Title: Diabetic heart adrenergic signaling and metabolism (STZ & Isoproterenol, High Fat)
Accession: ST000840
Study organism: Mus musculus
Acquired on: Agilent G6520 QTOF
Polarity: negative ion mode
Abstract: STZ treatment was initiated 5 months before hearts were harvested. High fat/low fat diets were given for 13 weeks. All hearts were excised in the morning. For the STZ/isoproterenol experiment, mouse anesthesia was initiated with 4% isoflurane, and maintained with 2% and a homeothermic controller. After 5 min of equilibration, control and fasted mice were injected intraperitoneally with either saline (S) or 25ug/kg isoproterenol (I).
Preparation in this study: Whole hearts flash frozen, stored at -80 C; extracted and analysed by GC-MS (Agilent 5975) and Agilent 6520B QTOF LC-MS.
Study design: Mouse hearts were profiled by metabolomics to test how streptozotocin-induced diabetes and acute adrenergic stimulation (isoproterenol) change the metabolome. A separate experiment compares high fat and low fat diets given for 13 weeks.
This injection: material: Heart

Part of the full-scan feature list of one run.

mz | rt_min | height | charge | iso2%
215.915 | 19.65 | 6.1e2 | - | -
138.942 | 19.65 | 6.0e2 | - | -
617.349 | 19.67 | 6.1e2 | - | -
473.279 | 19.70 | 1.0e3 | - | -
432.264 | 19.70 | 6.3e2 | - | -
216.916 | 19.70 | 5.8e2 | - | -
297.823 | 19.72 | 1.0e3 | - | -
314.904 | 19.72 | 6.8e2 | - | -
488.285 | 19.73 | 1.1e3 | - | -
289.915 | 19.73 | 1.1e3 | - | -
504.300 | 19.73 | 6.8e2 | - | -
120.038 | 19.73 | 6.4e2 | - | -
313.907 | 19.73 | 6.0e2 | - | -
281.249 | 19.75 | 6.1e2 | - | -
318.887 | 19.75 | 5.9e2 | - | -
176.045 | 19.77 | 9.9e2 | - | -
290.906 | 19.78 | 9.8e2 | - | -
330.918 | 19.78 | 8.6e2 | - | -
259.920 | 19.80 | 1.0e3 | - | -
419.033 | 19.80 | 8.6e2 | - | -
288.082 | 19.80 | 6.2e2 | - | -
475.296 | 19.80 | 5.8e2 | - | -
439.053 | 19.82 | 6.9e2 | - | -
197.955 | 19.82 | 5.6e2 | - | -
421.031 | 19.83 | 6.0e2 | - | -
276.931 | 19.83 | 5.7e2 | - | -
141.016 | 19.83 | 5.6e2 | - | -
176.896 | 19.87 | 1.2e3 | - | -
477.268 | 19.87 | 8.5e2 | - | -
959.978 | 19.87 | 8.2e2 | - | -
138.941 | 19.87 | 7.6e2 | - | -
693.973 | 19.87 | 6.1e2 | - | -
276.935 | 19.87 | 6.0e2 | - | -
635.357 | 19.88 | 7.1e2 | - | -
877.946 | 19.88 | 5.9e2 | - | -
174.059 | 19.90 | 9.4e2 | - | -
211.933 | 19.90 | 6.5e2 | - | -
459.305 | 19.90 | 6.4e2 | - | -
444.238 | 19.90 | 6.3e2 | - | -
503.278 | 19.92 | 1.2e3 | - | -
476.331 | 19.92 | 8.2e2 | - | -
444.244 | 19.92 | 7.3e2 | - | -
370.871 | 19.93 | 1.0e3 | - | -
637.345 | 19.93 | 6.4e2 | - | -
247.045 | 19.95 | 9.6e2 | - | -
501.267 | 19.95 | 6.7e2 | - | -
361.187 | 19.95 | 5.7e2 | - | -
711.941 | 19.97 | 7.4e2 | - | -
397.864 | 19.97 | 7.2e2 | - | -
176.047 | 19.98 | 9.2e2 | - | -
216.913 | 19.98 | 7.2e2 | - | -
289.912 | 20.00 | 1.1e3 | - | -
297.823 | 20.00 | 9.4e2 | - | -
330.922 | 20.00 | 8.4e2 | - | -
515.289 | 20.00 | 6.3e2 | - | -
233.059 | 20.02 | 1.1e3 | - | -
447.271 | 20.02 | 1.0e3 | - | -
991.943 | 20.02 | 6.2e2 | - | -
465.251 | 20.02 | 5.9e2 | - | -
120.038 | 20.03 | 5.9e2 | - | -
314.907 | 20.07 | 1.1e3 | - | -
1040.036 | 20.08 | 8.4e2 | - | -
165.021 | 20.10 | 1.3e3 | - | -
488.285 | 20.10 | 9.1e2 | - | -
450.313 | 20.11 | 6.8e2 | - | -
219.847 | 20.11 | 6.3e2 | - | -
235.923 | 20.13 | 9.6e2 | - | -
635.357 | 20.13 | 6.2e2 | - | -
318.885 | 20.15 | 6.7e2 | - | -
474.846 | 20.15 | 5.9e2 | - | -
432.263 | 20.20 | 6.1e2 | - | -
967.004 | 20.20 | 5.8e2 | - | -
966.996 | 20.21 | 6.6e2 | - | -
350.858 | 20.21 | 6.4e2 | - | -
275.221 | 20.23 | 1.2e3 | - | -
137.936 | 20.25 | 6.6e2 | - | -
197.808 | 20.26 | 6.4e2 | - | -
462.274 | 20.28 | 9.7e2 | - | -
215.915 | 20.28 | 6.5e2 | - | -
350.863 | 20.30 | 1.1e3 | - | -
176.896 | 20.31 | 1.2e3 | - | -
290.905 | 20.31 | 8.6e2 | - | -
490.293 | 20.31 | 6.4e2 | - | -
505.278 | 20.33 | 8.4e2 | - | -
459.309 | 20.33 | 7.4e2 | - | -
397.862 | 20.33 | 6.3e2 | - | -
432.268 | 20.33 | 5.7e2 | - | -
297.822 | 20.35 | 8.7e2 | - | -
491.262 | 20.35 | 7.4e2 | - | -
318.884 | 20.35 | 6.2e2 | - | -
314.903 | 20.36 | 1.1e3 | - | -
209.935 | 20.36 | 1.1e3 | - | -
343.995 | 20.36 | 8.0e2 | - | -
230.917 | 20.36 | 7.4e2 | - | -
138.937 | 20.36 | 7.0e2 | - | -
503.275 | 20.40 | 9.8e2 | - | -
515.282 | 20.41 | 7.2e2 | - | -
338.897 | 20.43 | 1.2e3 | - | -
289.909 | 20.45 | 1.2e3 | - | -
504.301 | 20.45 | 6.7e2 | - | -
390.254 | 20.46 | 1.0e3 | - | -
275.106 | 20.46 | 7.4e2 | - | -
260.921 | 20.46 | 7.4e2 | - | -
501.269 | 20.46 | 6.6e2 | - | -
316.883 | 20.46 | 6.3e2 | - | -
444.242 | 20.46 | 6.1e2 | - | -
503.278 | 20.50 | 1.2e3 | - | -
257.820 | 20.50 | 5.9e2 | - | -
959.972 | 20.51 | 9.2e2 | - | -
120.039 | 20.51 | 7.5e2 | - | -
278.153 | 20.51 | 6.0e2 | - | -
462.270 | 20.53 | 9.7e2 | - | -
473.279 | 20.53 | 8.0e2 | - | -
313.910 | 20.53 | 7.0e2 | - | -
416.270 | 20.53 | 6.9e2 | - | -
370.870 | 20.55 | 1.2e3 | - | -
270.899 | 20.56 | 7.3e2 | - | -
476.332 | 20.56 | 6.7e2 | - | -
212.929 | 20.56 | 6.7e2 | - | -
247.044 | 20.60 | 9.5e2 | - | -
188.939 | 20.61 | 7.4e2 | - | -
505.271 | 20.61 | 5.7e2 | - | -
314.907 | 20.63 | 1.2e3 | - | -
299.820 | 20.63 | 1.0e3 | - | -
289.913 | 20.65 | 1.1e3 | - | -
488.279 | 20.66 | 7.8e2 | - | -
635.358 | 20.66 | 5.9e2 | - | -
693.971 | 20.68 | 5.7e2 | - | -
346.882 | 20.68 | 5.6e2 | - | -
463.272 | 20.71 | 1.2e3 | - | -
416.274 | 20.71 | 7.4e2 | - | -
395.868 | 20.71 | 7.0e2 | - | -
330.919 | 20.73 | 1.0e3 | - | -
434.294 | 20.73 | 9.4e2 | - | -
230.919 | 20.73 | 7.6e2 | - | -
491.269 | 20.73 | 7.5e2 | - | -
235.921 | 20.73 | 6.6e2 | - | -
474.842 | 20.75 | 6.6e2 | - | -
432.266 | 20.75 | 6.2e2 | - | -
290.908 | 20.76 | 1.1e3 | - | -
318.888 | 20.78 | 8.6e2 | - | -
1040.037 | 20.78 | 7.8e2 | - | -
174.059 | 20.78 | 7.8e2 | - | -
299.818 | 20.78 | 6.8e2 | - | -
408.282 | 20.79 | 1.0e3 | - | -
197.958 | 20.79 | 7.7e2 | - | -
116.073 | 20.79 | 6.3e2 | - | -
177.035 | 20.79 | 5.6e2 | - | -
440.873 | 20.81 | 9.3e2 | - | -
247.042 | 20.81 | 8.5e2 | - | -
477.274 | 20.81 | 7.9e2 | - | -
211.929 | 20.81 | 5.6e2 | - | -
462.279 | 20.86 | 7.3e2 | - | -
313.910 | 20.88 | 8.0e2 | - | -
398.865 | 20.88 | 6.4e2 | - | -
316.883 | 20.88 | 6.0e2 | - | -
432.263 | 20.88 | 5.9e2 | - | -
257.819 | 20.88 | 5.7e2 | - | -
365.893 | 20.89 | 7.1e2 | - | -
515.285 | 20.89 | 6.5e2 | - | -
270.900 | 20.91 | 1.1e3 | - | -
59.015 | 20.91 | 8.6e2 | - | -
473.282 | 20.91 | 8.6e2 | - | -
490.283 | 20.91 | 6.9e2 | - | -
230.916 | 20.91 | 6.3e2 | - | -
135.896 | 20.91 | 6.2e2 | - | -
177.898 | 20.93 | 9.3e2 | - | -
159.893 | 20.94 | 7.8e2 | - | -
255.823 | 20.96 | 7.3e2 | - | -
275.105 | 20.96 | 6.0e2 | - | -
120.040 | 20.96 | 6.0e2 | - | -
192.911 | 20.98 | 1.2e3 | - | -
351.860 | 20.99 | 9.5e2 | - | -
428.840 | 20.99 | 9.1e2 | - | -
195.029 | 20.99 | 6.0e2 | - | -
380.905 | 21.01 | 8.2e2 | - | -
491.267 | 21.01 | 6.1e2 | - | -
216.918 | 21.03 | 6.7e2 | - | -
434.297 | 21.04 | 1.0e3 | - | -
230.919 | 21.04 | 7.9e2 | - | -
141.015 | 21.04 | 6.3e2 | - | -
635.355 | 21.04 | 5.8e2 | - | -
477.268 | 21.06 | 6.3e2 | - | -
188.940 | 21.09 | 6.5e2 | - | -
299.821 | 21.11 | 7.9e2 | - | -
159.892 | 21.11 | 6.4e2 | - | -
197.904 | 21.11 | 6.2e2 | - | -
137.936 | 21.11 | 6.2e2 | - | -
290.907 | 21.14 | 1.1e3 | - | -
959.971 | 21.14 | 8.4e2 | - | -
233.050 | 21.16 | 1.0e3 | - | -
462.275 | 21.16 | 6.8e2 | - | -
474.839 | 21.18 | 7.5e2 | - | -
395.873 | 21.18 | 7.1e2 | - | -
276.929 | 21.18 | 6.6e2 | - | -
456.835 | 21.19 | 6.9e2 | - | -
120.039 | 21.19 | 6.2e2 | - | -
463.272 | 21.21 | 1.1e3 | - | -
450.310 | 21.23 | 6.1e2 | - | -
294.892 | 21.26 | 1.2e3 | - | -
